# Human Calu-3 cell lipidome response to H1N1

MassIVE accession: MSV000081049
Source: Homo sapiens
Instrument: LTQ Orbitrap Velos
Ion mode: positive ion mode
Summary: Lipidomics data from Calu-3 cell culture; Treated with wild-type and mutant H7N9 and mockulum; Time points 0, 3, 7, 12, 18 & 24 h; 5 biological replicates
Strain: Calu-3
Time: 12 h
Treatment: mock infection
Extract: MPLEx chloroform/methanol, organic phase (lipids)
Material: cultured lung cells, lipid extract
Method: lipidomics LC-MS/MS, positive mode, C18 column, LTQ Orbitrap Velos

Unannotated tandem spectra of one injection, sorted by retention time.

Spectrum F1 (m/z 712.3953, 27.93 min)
m/z|Relative intensity
135.080|0.162
149.095|0.080
163.148|0.046
177.127|0.105
184.073|0.030
191.143|1.000
203.106|0.132
205.122|0.139
494.263|0.031
522.260|0.065
572.271|0.022
600.270|0.073
628.342|0.020
684.397|0.088
712.405|0.094

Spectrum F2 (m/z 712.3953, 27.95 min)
m/z|Relative intensity
191.093|0.063
203.128|0.059
311.308|0.023
325.289|0.055
414.252|0.022
520.294|0.032
522.388|0.145
591.669|0.033
600.351|0.092
613.951|0.031
627.141|0.036
628.377|0.066
653.582|0.066
656.452|0.541
684.429|1.000
685.243|0.046
694.247|0.060
703.058|0.052

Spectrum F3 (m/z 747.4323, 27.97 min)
m/z|Relative intensity
183.951|1.000
185.044|0.144
486.288|0.020
526.328|0.020
563.490|0.103
662.587|0.032
663.375|0.046
685.451|0.023
686.714|0.022
688.209|0.057
689.454|0.042
692.437|0.053
713.476|0.020
729.549|0.062
730.453|0.140
731.341|0.036

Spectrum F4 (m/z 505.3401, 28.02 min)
m/z|Relative intensity
296.980|0.073
303.168|0.069
337.173|0.094
343.142|0.074
363.241|0.089
387.295|0.081
417.128|0.095
420.059|0.149
445.173|0.304
446.069|0.121
447.392|0.134
461.131|0.092
470.419|0.054
477.817|0.091
487.408|0.812
488.336|0.627
489.236|0.255
496.816|1.000

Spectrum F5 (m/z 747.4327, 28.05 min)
m/z|Relative intensity
183.950|1.000
185.101|0.047
547.453|0.041
649.523|0.021
662.160|0.026
728.908|0.059
729.686|0.067
730.571|0.066

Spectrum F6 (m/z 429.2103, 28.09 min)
m/z|Relative intensity
98.984|0.425
149.045|0.017
208.953|0.241
317.085|0.071
318.921|0.040
341.018|0.030
359.028|0.064
361.962|0.011
370.962|0.031
371.958|0.019
429.210|1.000

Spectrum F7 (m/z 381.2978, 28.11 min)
m/z|Relative intensity
109.101|0.104
121.102|0.045
123.117|0.064
170.095|0.047
185.993|0.036
188.057|0.034
205.764|0.042
207.104|0.040
244.966|0.043
269.173|0.096
288.163|0.042
324.154|0.043
324.226|0.043
348.067|0.043
363.260|0.042
381.297|1.000

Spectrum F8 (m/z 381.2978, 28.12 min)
m/z|Relative intensity
125.123|0.006
151.098|0.006
251.193|0.008
267.190|0.007
269.212|0.011
297.206|0.009
321.194|0.033
322.206|0.007
324.259|0.009
325.292|0.007
337.243|0.009
338.095|0.007
339.160|0.010
345.381|0.020
353.252|0.014
363.315|0.121
364.267|0.022
381.294|1.000

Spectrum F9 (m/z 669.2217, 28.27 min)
m/z|Relative intensity
283.254|0.233
284.340|0.167
481.315|0.115
545.382|0.376
549.377|0.170
571.528|0.579
584.332|0.212
606.210|0.113
609.631|0.196
611.308|0.766
613.362|1.000
625.202|0.171
637.374|0.126
639.408|0.163
641.910|0.211
650.735|0.659
651.441|0.932
652.446|0.467

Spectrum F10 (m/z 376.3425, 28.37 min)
m/z|Relative intensity
151.103|0.184
152.183|0.151
232.048|0.123
243.997|0.255
259.028|0.152
286.239|0.178
287.892|0.407
291.163|0.175
314.365|0.352
316.262|0.430
317.173|0.241
319.398|0.238
320.170|0.235
321.091|0.350
323.356|0.142
333.184|0.156
358.103|1.000
359.026|0.358

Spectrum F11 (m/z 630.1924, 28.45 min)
m/z|Relative intensity
345.330|0.167
398.262|0.123
422.154|0.130
440.246|0.170
454.130|0.120
510.353|0.118
525.335|0.388
541.249|0.177
542.778|0.134
543.469|0.326
567.520|0.200
569.274|0.274
573.352|0.164
576.485|0.162
600.178|0.144
611.364|0.144
612.326|1.000
613.258|0.464

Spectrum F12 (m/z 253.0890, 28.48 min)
m/z|Relative intensity
123.108|0.035
139.092|0.037
141.073|0.048
151.115|0.048
155.144|0.050
169.057|0.053
175.015|0.139
176.990|0.146
183.061|0.034
191.194|0.036
192.899|0.399
194.996|0.720
197.139|0.056
207.221|0.116
211.026|0.721
217.225|0.176
225.123|0.048
235.220|1.000

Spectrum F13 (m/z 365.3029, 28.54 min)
m/z|Relative intensity
91.943|0.009
95.085|0.012
100.013|0.008
109.101|0.023
123.116|0.017
136.162|0.008
191.061|0.008
203.052|0.015
203.105|0.009
210.004|0.008
244.136|0.008
267.001|0.013
365.301|1.000

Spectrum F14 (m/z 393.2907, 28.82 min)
m/z|Relative intensity
109.100|0.074
128.954|0.066
149.023|0.382
150.027|0.311
151.028|0.149
179.143|0.066
217.019|0.134
305.319|0.064
310.071|0.051
337.023|1.000
393.295|0.169

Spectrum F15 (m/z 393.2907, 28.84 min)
m/z|Relative intensity
150.134|0.099
155.056|0.209
253.117|0.064
261.169|0.063
262.059|0.236
263.182|0.140
281.164|0.308
283.044|0.080
295.211|0.118
308.036|0.062
333.287|0.183
337.065|0.260
351.214|0.081
357.160|0.163
358.306|0.061
361.214|0.081
375.241|1.000
376.145|0.075

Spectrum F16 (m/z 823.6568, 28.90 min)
m/z|Relative intensity
184.050|0.025
423.414|1.000
511.227|0.024
542.671|0.024
725.329|0.022
736.720|0.027
738.651|0.020
761.384|0.022
764.523|0.043
779.332|0.026
781.890|0.039
782.516|0.022
805.556|0.139
806.547|0.028

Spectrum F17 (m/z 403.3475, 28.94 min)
m/z|Relative intensity
175.141|0.044
176.111|0.066
221.194|0.040
230.226|0.044
254.241|0.040
255.320|0.040
257.268|0.045
258.185|0.045
259.193|0.035
272.239|0.056
273.207|0.036
276.264|0.044
365.420|0.047
366.328|0.378
367.326|0.613
383.409|0.039
384.342|0.674
385.341|1.000

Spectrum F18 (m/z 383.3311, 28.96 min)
m/z|Relative intensity
149.108|0.080
157.014|0.040
191.205|0.091
207.027|0.067
221.174|0.038
229.190|0.066
233.190|0.042
271.307|0.086
281.175|0.046
290.182|0.039
313.114|0.040
322.226|0.044
323.245|0.126
325.392|0.044
327.108|0.100
341.015|0.069
355.397|0.055
365.300|1.000

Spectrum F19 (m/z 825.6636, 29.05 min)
m/z|Relative intensity
184.070|0.065
423.447|0.780
424.287|1.000
425.333|0.675
429.291|0.032
618.612|0.044
620.423|0.036
667.103|0.036
679.094|0.032
727.679|0.063
740.352|0.102
765.359|0.072
766.601|0.397
772.061|0.039
782.022|0.056
789.947|0.039
807.727|0.231
808.612|0.106

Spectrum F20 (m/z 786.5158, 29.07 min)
m/z|Relative intensity
184.039|1.000
435.263|0.039
568.341|0.033
601.648|0.047
614.482|0.040
636.656|0.034
649.895|0.031
689.685|0.042
725.245|0.033
726.765|0.111
727.498|0.056
730.436|0.055
742.684|0.035
743.579|0.039
744.509|0.041
753.166|0.036
768.545|0.189
769.674|0.082

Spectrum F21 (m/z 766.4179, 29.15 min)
m/z|Relative intensity
98.009|0.023
133.086|0.079
146.982|0.081
184.073|0.569
247.206|0.033
291.233|0.034
310.048|0.027
310.310|0.026
327.175|0.026
345.180|0.027
374.838|0.023
482.466|0.024
501.004|0.027
548.247|0.031
606.376|0.025
668.472|0.334
707.495|0.082
766.418|1.000

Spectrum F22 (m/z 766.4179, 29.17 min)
m/z|Relative intensity
184.103|0.148
431.312|0.192
456.298|0.116
482.246|0.111
548.323|0.396
581.561|0.082
625.739|0.176
668.515|1.000
681.428|0.158
703.090|0.095
705.469|0.161
706.675|0.147
707.546|0.760
708.505|0.094
748.007|0.207
748.810|0.384
749.577|0.928
758.062|0.156

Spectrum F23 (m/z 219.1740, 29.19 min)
m/z|Relative intensity
105.132|0.071
127.135|0.073
141.104|0.206
145.134|0.425
150.084|0.099
153.182|0.056
159.081|0.164
161.198|0.119
163.169|0.670
163.836|0.081
173.165|0.071
177.225|0.298
183.070|0.148
191.196|0.232
201.200|1.000
203.167|0.418

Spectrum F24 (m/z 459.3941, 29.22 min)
m/z|Relative intensity
239.262|0.062
269.191|0.059
285.276|0.094
289.097|0.057
339.343|0.070
361.226|0.074
371.227|0.158
374.313|0.175
377.072|0.062
399.282|0.385
400.400|0.180
401.209|0.085
403.280|1.000
416.217|0.080
437.212|0.059
441.365|0.546
442.382|0.598
450.467|0.074

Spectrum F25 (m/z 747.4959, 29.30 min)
m/z|Relative intensity
183.992|1.000
184.954|0.113
219.126|0.176
220.159|0.079
368.830|0.027
547.424|0.021
649.535|0.042
662.157|0.033
673.495|0.023
687.384|0.053
689.206|0.026
690.523|0.025
691.426|0.034
703.208|0.032
717.515|0.042
728.823|0.067
729.564|0.189
730.676|0.138

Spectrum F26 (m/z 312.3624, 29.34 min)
m/z|Relative intensity
240.239|0.008
253.889|0.008
256.263|0.012
312.362|1.000

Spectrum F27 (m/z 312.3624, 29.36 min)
m/z|Relative intensity
183.142|0.014
227.124|0.005
238.290|0.006
239.237|0.035
240.288|0.138
242.004|0.006
248.240|0.006
249.255|0.009
252.195|0.012
253.170|0.018
266.212|0.013
268.200|0.014
270.153|0.015
271.167|0.012
280.149|0.006
294.249|0.091
295.251|0.034
312.360|1.000

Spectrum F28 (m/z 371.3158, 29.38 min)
m/z|Relative intensity
111.087|0.023
128.981|0.190
146.968|0.210
195.019|0.031
237.061|0.025
241.075|0.300
259.132|1.000
268.293|0.026
295.049|0.034
311.064|0.045
313.163|0.025
328.987|0.249
353.196|0.191
355.084|0.542

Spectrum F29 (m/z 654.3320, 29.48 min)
m/z|Relative intensity
257.083|0.117
310.208|0.110
329.259|0.191
370.229|0.112
371.241|0.176
544.872|0.113
550.114|0.154
569.037|0.305
572.643|0.139
576.198|0.232
596.441|0.139
597.204|0.147
598.479|0.447
611.606|0.124
618.108|0.111
637.027|1.000
637.829|0.506
645.405|0.105

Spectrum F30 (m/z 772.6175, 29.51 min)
m/z|Relative intensity
183.995|0.229
341.406|0.032
503.441|0.054
711.602|0.038
713.518|0.025
740.648|0.025
754.703|0.080
755.624|1.000
763.667|0.023

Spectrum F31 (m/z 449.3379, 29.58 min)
m/z|Relative intensity
165.118|0.088
239.261|0.074
243.088|0.186
291.278|0.089
308.245|0.072
337.091|0.099
349.353|0.070
379.780|0.087
387.159|0.076
388.699|0.092
389.302|0.258
391.421|0.158
393.044|0.994
407.352|0.070
408.258|0.147
417.360|0.104
431.258|1.000
432.356|0.276

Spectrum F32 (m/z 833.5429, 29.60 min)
m/z|Relative intensity
93.912|0.055
96.959|0.050
109.088|0.049
172.222|0.065
184.073|1.000
185.076|0.131
219.175|0.226
330.837|0.056
746.483|0.231

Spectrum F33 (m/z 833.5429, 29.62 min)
m/z|Relative intensity
356.107|0.085
524.361|0.105
542.282|0.099
549.317|0.105
592.348|0.147
648.402|0.106
686.485|0.342
704.369|0.682
742.495|0.231
746.606|1.000
748.368|0.170
760.549|0.200
770.676|0.142
775.433|0.164
789.481|0.099
798.701|0.172
815.554|0.526
816.513|0.433

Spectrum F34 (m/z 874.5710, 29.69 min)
m/z|Relative intensity
283.210|0.127
425.204|0.105
490.983|0.137
590.384|0.151
689.693|1.000
754.539|0.105
757.123|0.136
787.650|0.625
788.823|0.111
789.585|0.230
814.450|0.183
815.546|0.199
816.726|0.190
838.686|0.283
846.553|0.101
856.464|0.871
857.317|0.176
874.582|0.779

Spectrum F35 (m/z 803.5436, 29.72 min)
m/z|Relative intensity
184.072|0.628
185.103|0.079
413.345|1.000
435.255|0.108
531.518|0.078
532.169|0.069
553.533|0.073
618.720|0.100
698.446|0.073
705.903|0.133
743.397|0.068
745.456|0.117
747.551|0.248
764.964|0.115
777.002|0.176
785.728|0.447
786.687|0.113
795.330|0.105

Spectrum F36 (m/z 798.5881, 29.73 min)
m/z|Relative intensity
110.022|0.036
119.153|0.034
144.921|0.028
181.932|0.032
184.073|1.000
185.075|0.049
207.997|0.225
209.831|0.027
209.837|0.027
386.935|0.029
472.902|0.031
549.333|0.032
584.640|0.038
614.021|0.033
646.030|0.032
683.544|0.033

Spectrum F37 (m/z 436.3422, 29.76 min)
m/z|Relative intensity
92.108|0.022
98.984|1.000
100.989|0.024
125.000|0.457
128.071|0.030
149.023|0.065
184.073|0.412
202.897|0.023
210.948|0.060
212.947|0.040
401.859|0.023

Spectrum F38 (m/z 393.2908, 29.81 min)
m/z|Relative intensity
134.993|0.024
149.023|1.000
150.027|0.942
151.028|0.393
167.035|0.070
168.037|0.071
183.801|0.025
207.161|0.028
217.016|0.089
249.125|0.026
270.269|0.025
310.288|0.022
337.024|0.046
368.132|0.025
393.291|0.054

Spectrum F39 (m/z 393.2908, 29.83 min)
m/z|Relative intensity
113.068|0.278
114.096|0.194
148.965|0.589
149.958|0.622
151.000|0.388
166.984|0.225
168.025|0.122
169.030|0.114
261.254|0.051
262.105|0.136
263.049|0.189
279.170|0.207
280.170|0.634
281.134|1.000
333.385|0.023
337.089|0.036
375.359|0.071
393.290|0.276

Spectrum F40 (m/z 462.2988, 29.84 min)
m/z|Relative intensity
120.982|0.095
121.977|0.026
137.001|0.383
138.993|0.130
148.988|0.026
162.009|0.911
163.004|0.247
178.027|1.000
179.035|0.528
179.996|0.023

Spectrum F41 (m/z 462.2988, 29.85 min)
m/z|Relative intensity
120.941|0.028
136.926|0.187
161.970|0.372
162.985|0.022
177.969|1.000
178.999|0.113
445.316|0.023

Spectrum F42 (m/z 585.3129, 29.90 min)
m/z|Relative intensity
195.017|1.000
311.315|0.065
315.161|0.054
371.409|0.051
413.344|0.246
461.488|0.148
465.364|0.061
509.595|0.044
525.479|0.177
527.503|0.113
529.486|0.049
541.189|0.126
549.324|0.048
566.717|0.142
567.503|0.509
568.523|0.316
575.622|0.095
576.699|0.183

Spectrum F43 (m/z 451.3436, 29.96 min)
m/z|Relative intensity
245.060|0.165
311.318|0.084
339.404|0.050
358.959|0.049
377.310|0.091
387.303|0.096
389.421|0.060
391.388|0.119
392.441|0.133
395.205|0.106
405.295|0.053
408.305|0.049
410.282|0.059
423.346|0.078
433.368|0.502
434.257|0.290
435.357|0.049
451.341|1.000

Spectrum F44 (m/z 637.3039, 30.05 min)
m/z|Relative intensity
147.117|0.025
329.242|0.056
330.246|0.072
337.023|0.103
393.086|0.220
469.117|0.063
525.179|0.461
581.242|1.000
637.304|0.129

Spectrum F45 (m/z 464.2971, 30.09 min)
m/z|Relative intensity
122.980|0.090
123.975|0.024
137.001|0.029
138.999|0.391
140.991|0.140
162.008|0.048
164.007|0.930
165.002|0.252
178.027|0.056
179.025|0.022
180.025|1.000
181.033|0.536

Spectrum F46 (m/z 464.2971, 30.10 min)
m/z|Relative intensity
138.899|0.182
161.961|0.022
163.102|0.028
163.927|0.350
164.903|0.021
171.090|0.026
178.009|0.050
178.977|0.072
179.964|1.000
180.997|0.097
405.344|0.026
406.288|0.033
421.351|0.020
422.176|0.091
446.210|0.112
447.288|0.052

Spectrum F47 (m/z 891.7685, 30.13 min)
m/z|Relative intensity
427.202|0.098
491.340|0.208
585.688|0.097
607.449|0.546
608.415|0.188
631.623|0.085
729.527|0.148
733.947|0.099
750.292|0.141
804.710|1.000
812.763|0.091
831.699|0.265
832.807|0.507
833.760|0.163
848.500|0.209
873.431|0.803
874.571|0.154
881.983|0.139

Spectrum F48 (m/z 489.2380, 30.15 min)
m/z|Relative intensity
263.227|0.016
369.154|0.034
377.186|0.017
429.294|0.017
430.267|0.016
431.301|0.021
432.489|0.016
433.332|0.024
445.301|0.019
446.496|0.020
458.213|0.041
470.285|0.045
471.401|0.084
472.356|0.026
485.183|0.037
486.198|0.092
487.213|0.499
489.243|1.000

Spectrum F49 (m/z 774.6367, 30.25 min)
m/z|Relative intensity
184.006|1.000
508.263|0.031
509.369|0.030
518.307|0.037
552.884|0.027
633.863|0.034
714.588|0.032
715.659|0.050
731.559|0.036
733.654|0.022
745.015|0.024
756.624|0.195
757.479|0.064

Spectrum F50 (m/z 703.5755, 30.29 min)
m/z|Relative intensity
184.005|1.000
354.835|0.036
475.174|0.050
503.460|0.074
558.965|0.048
561.561|0.042
562.683|0.083
615.455|0.047
643.277|0.047
644.493|0.059
645.460|0.060
647.456|0.084
659.524|0.062
667.384|0.053
674.676|0.038
685.500|0.390
686.465|0.126
694.328|0.065

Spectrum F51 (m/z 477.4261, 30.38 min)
m/z|Relative intensity
265.171|0.062
323.139|0.073
331.331|0.060
353.323|0.055
365.437|0.055
388.220|0.068
389.238|0.102
403.328|0.072
417.480|0.122
419.429|0.048
420.256|0.078
421.375|0.078
433.216|0.079
442.381|0.070
459.318|0.743
460.293|0.766
468.227|0.055
477.431|1.000

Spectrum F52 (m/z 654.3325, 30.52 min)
m/z|Relative intensity
94.102|0.052
95.085|0.062
99.970|0.057
106.879|0.054
113.006|0.055
139.964|0.053
153.131|0.065
171.091|0.056
184.829|0.058
236.237|0.115
264.268|1.000
280.083|0.056
299.929|0.055
369.180|0.070
371.180|0.133
405.397|0.048

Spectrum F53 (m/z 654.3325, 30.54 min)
m/z|Relative intensity
264.235|0.384
329.270|0.170
369.162|0.200
370.076|0.238
446.235|0.229
474.460|0.828
556.365|0.152
566.409|0.166
569.194|0.596
578.596|0.190
581.393|0.152
582.820|0.169
594.229|0.250
598.477|0.193
610.133|0.226
612.265|0.153
636.202|0.739
637.369|1.000

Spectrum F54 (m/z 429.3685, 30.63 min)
m/z|Relative intensity
98.984|1.000
149.045|0.041
208.953|0.499
318.922|0.084
341.017|0.069
359.028|0.125
361.960|0.034
370.962|0.072
371.958|0.047

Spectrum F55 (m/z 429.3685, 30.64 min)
m/z|Relative intensity
174.104|0.047
208.892|0.118
297.218|0.072
318.918|1.000
319.855|0.028
341.097|0.102
370.924|0.047
401.906|0.045
411.279|0.025

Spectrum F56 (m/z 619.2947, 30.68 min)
m/z|Relative intensity
361.109|0.042
417.265|0.039
473.257|0.022
507.171|0.054
533.280|0.025
563.259|0.350
589.271|0.536
589.895|0.012
619.297|1.000

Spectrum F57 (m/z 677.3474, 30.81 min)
m/z|Relative intensity
307.002|0.265
397.227|0.124
421.159|0.171
490.401|0.135
574.674|0.143
579.323|0.149
585.092|0.129
588.725|0.205
592.098|0.279
615.635|0.168
617.472|0.250
619.167|0.277
633.022|0.267
639.470|0.118
645.672|0.140
650.265|0.174
659.299|1.000
660.409|0.244

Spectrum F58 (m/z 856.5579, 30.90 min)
m/z|Relative intensity
184.045|0.766
335.269|0.093
472.430|0.084
572.388|0.110
604.217|0.113
619.590|0.137
638.272|0.130
671.383|0.121
697.374|0.108
756.890|0.138
769.561|1.000
770.459|0.165
771.372|0.698
784.701|0.116
798.459|0.229
824.720|0.190
838.698|0.424
839.456|0.131

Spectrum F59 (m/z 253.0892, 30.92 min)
m/z|Relative intensity
151.195|0.091
155.174|0.073
157.176|0.034
159.161|0.041
175.032|0.090
177.001|0.097
179.170|0.048
183.167|0.054
189.127|0.039
193.048|0.365
194.994|0.456
197.170|0.114
209.150|0.035
211.010|0.500
217.211|0.215
225.206|0.043
235.231|1.000
236.270|0.134

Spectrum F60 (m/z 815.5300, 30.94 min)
m/z|Relative intensity
184.076|0.235
431.308|0.291
505.323|1.000
556.384|0.083
612.423|0.099
630.814|0.096
643.569|0.109
660.468|0.135
716.592|0.182
730.152|0.135
755.572|0.132
757.675|0.117
759.455|0.089
770.740|0.294
780.497|0.114
797.287|0.342
798.016|0.320
798.813|0.082

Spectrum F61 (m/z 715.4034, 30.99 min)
m/z|Relative intensity
547.215|0.158
603.277|1.000
659.340|0.795
715.403|0.625

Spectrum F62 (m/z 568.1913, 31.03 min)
m/z|Relative intensity
371.050|0.275
508.340|0.047
510.068|0.069
519.146|1.000
532.162|0.023
549.315|0.059
550.404|0.145
551.403|0.126
560.160|0.023

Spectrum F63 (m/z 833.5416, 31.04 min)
m/z|Relative intensity
107.049|0.606
163.111|1.000
184.073|0.205
185.077|0.042
213.090|0.162
219.174|0.778
334.173|0.021
380.180|0.115
486.222|0.234
498.222|0.207
546.258|0.054
592.263|0.158
746.483|0.043

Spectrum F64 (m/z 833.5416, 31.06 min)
m/z|Relative intensity
486.137|0.036
591.618|0.066
592.279|0.720
648.225|1.000
648.958|0.042
704.340|0.401
746.583|0.091
748.352|0.031
773.457|0.075
815.888|0.038
824.080|0.026

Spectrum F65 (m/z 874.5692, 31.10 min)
m/z|Relative intensity
491.310|0.094
508.282|0.117
590.343|0.309
640.270|0.128
689.720|1.000
707.518|0.094
754.533|0.304
787.508|0.674
789.315|0.152
791.172|0.110
797.747|0.114
811.724|0.131
814.909|0.116
815.610|0.191
829.673|0.138
831.089|0.247
856.912|0.321
857.774|0.251

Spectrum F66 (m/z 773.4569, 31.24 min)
m/z|Relative intensity
184.115|1.000
185.163|0.356
425.521|0.096
466.955|0.142
581.368|0.104
601.463|0.147
605.788|0.098
630.865|0.157
641.829|0.125
653.614|0.109
656.098|0.118
688.629|0.211
715.438|0.106
729.386|0.193
741.640|0.110
755.513|0.559
756.886|0.147
768.865|0.110

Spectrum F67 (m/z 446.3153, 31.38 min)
m/z|Relative intensity
228.102|1.000
229.093|0.023
241.050|0.223
358.012|0.023
386.074|0.040
389.292|0.021
403.322|0.024
406.407|0.029
411.303|0.026
428.203|0.128
429.288|0.123
430.221|0.164
431.257|0.636
432.279|0.068
437.810|0.021

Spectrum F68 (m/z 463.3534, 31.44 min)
m/z|Relative intensity
105.070|0.772
109.061|0.467
122.006|0.329
128.956|0.322
133.055|0.315
137.072|0.317
169.800|0.368
175.845|0.347
224.978|0.730
236.163|0.398
247.761|0.353
312.804|0.344
348.772|0.406
376.165|0.420
407.104|1.000

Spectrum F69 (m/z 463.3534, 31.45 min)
m/z|Relative intensity
117.133|0.039
209.025|0.054
255.090|0.046
305.222|0.064
337.337|0.035
351.192|0.074
353.216|0.048
375.410|0.052
378.176|0.076
401.216|0.055
403.241|0.097
405.307|0.070
407.209|0.223
417.372|0.039
420.708|0.035
421.338|0.042
445.362|1.000
446.333|0.541

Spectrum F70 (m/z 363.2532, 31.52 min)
m/z|Relative intensity
148.992|0.148
195.187|0.035
233.279|0.020
247.061|1.000
265.210|0.163
287.247|0.023
293.215|0.026
303.105|0.096
305.223|0.034
319.296|0.034
327.349|0.032
345.329|0.220
346.346|0.033

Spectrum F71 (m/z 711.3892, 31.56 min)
m/z|Relative intensity
530.421|0.074
560.693|0.069
565.585|0.129
587.573|0.054
591.655|0.081
613.635|0.138
624.440|0.058
626.282|0.109
650.946|0.184
652.129|0.094
653.348|1.000
666.833|0.081
669.395|0.066
672.939|0.050
692.662|0.148
693.669|0.234
694.557|0.082
702.607|0.075

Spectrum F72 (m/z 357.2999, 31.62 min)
m/z|Relative intensity
113.136|0.125
115.049|0.365
133.060|0.128
213.129|0.073
227.118|0.200
245.113|1.000
265.257|0.077
267.047|0.071
268.007|0.156
269.000|0.563
270.092|0.068
287.057|0.107
297.111|0.206
311.333|0.089
312.919|0.080
324.966|0.068
339.237|0.463
340.108|0.177

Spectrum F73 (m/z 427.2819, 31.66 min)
m/z|Relative intensity
111.017|0.021
128.999|0.129
269.161|1.000
287.194|0.275
315.321|0.023
367.260|0.034
409.276|0.074
410.359|0.033
427.284|0.787

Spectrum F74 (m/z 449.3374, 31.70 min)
m/z|Relative intensity
207.060|0.084
235.071|0.057
255.186|0.056
261.202|0.053
291.187|0.060
319.223|0.133
331.684|0.053
364.899|0.063
371.258|0.093
375.330|0.169
389.123|0.283
390.959|0.176
393.157|1.000
406.439|0.122
407.389|0.067
413.196|0.095
431.402|0.992
432.475|0.094
